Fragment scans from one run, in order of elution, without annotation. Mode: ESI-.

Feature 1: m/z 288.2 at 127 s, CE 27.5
244.1:100 187.1:13 245.2:6

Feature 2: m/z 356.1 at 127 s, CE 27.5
194.1:100

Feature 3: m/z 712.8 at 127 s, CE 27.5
356.0:100

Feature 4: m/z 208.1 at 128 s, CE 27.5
164.0:100 120.0:18 121.1:9 146.1:7 190.1:7 119.1:5 163.0:4 145.1:3

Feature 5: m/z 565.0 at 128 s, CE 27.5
356.0:100 194.1:5

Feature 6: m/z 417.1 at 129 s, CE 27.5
208.1:100 207.0:7 292.0:4

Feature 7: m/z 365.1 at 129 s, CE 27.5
274.9:100 317.2:28 203.1:18 305.0:8 347.0:4

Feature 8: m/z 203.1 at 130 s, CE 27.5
159.0:100 116.0:23 142.1:10 186.1:10

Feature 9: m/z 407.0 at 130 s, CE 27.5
203.2:100

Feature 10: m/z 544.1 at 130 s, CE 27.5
203.0:100

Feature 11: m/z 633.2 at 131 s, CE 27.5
429.1:100 430.2:31

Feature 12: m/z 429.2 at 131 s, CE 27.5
225.0:100 203.1:28 339.2:21 298.0:16 266.1:15 226.0:11 265.1:8 400.1:6 267.2:5 369.3:5

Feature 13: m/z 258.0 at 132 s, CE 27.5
178.0:100 179.1:12 193.9:4

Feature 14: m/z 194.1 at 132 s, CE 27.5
123.0:100 194.0:61 135.0:26 124.1:10 122.1:6

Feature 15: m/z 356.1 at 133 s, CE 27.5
194.0:100

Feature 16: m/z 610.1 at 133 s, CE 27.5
251.1:100 252.1:67 447.1:41 592.2:21 253.2:20 356.1:20 357.1:18 579.6:16 448.2:13 590.9:12

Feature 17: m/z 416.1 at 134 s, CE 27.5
399.0:100 373.3:5

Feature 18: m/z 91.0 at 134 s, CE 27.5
90.9:100 70.9:8 89.0:4 59.0:4

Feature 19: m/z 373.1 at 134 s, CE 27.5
148.9:100 223.0:65 356.1:34 355.1:10

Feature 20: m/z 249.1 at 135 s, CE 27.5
131.0:100 174.0:4

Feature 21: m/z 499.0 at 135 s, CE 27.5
249.0:100

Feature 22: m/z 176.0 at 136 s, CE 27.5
175.9:100 148.1:6

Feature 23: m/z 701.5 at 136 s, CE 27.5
692.5:100 590.1:77 670.6:37 683.3:20 684.0:18 677.6:16 568.1:15 591.0:6 581.1:5 671.5:5

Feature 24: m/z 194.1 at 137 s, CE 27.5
122.9:100 194.0:94 134.9:21 122.1:5

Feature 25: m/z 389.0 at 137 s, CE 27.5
194.0:100

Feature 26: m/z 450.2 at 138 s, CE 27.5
360.2:100 288.2:15 361.2:14 390.3:11 432.1:11 316.2:6 330.1:5 414.2:4 372.2:3

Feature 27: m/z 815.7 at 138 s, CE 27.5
797.6:100 785.1:75 806.5:62 784.4:56 793.7:28 798.4:16 775.7:15 789.1:9 762.5:5 788.3:5

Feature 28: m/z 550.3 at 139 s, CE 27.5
520.2:100 532.2:55 521.3:26 316.1:23 533.3:19 445.2:17 475.2:13 334.2:8 476.2:6 364.2:5

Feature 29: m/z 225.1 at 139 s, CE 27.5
82.9:100 207.0:66 209.1:42 143.1:23 81.0:16 208.3:9 125.0:6 181.1:5 84.0:4 192.0:3

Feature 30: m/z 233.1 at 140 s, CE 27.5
162.0:100 163.0:8 216.1:5 204.1:3

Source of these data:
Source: Rattus norvegicus
Mass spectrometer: Thermo Q Exactive Orbitrap
Preparation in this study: Brain hemisphere flash frozen in liquid nitrogen; reversed phase ACE Excel 2 C18-PFP column (100 x 2.1 mm, 2 um); Thermo Q Exactive Orbitrap, positive and negative modes.
Method: negative mode, reversed phase C18-PFP
Material: brain tissue
This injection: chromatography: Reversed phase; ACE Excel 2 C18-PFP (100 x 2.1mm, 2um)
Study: Cocaine administration and withdrawal
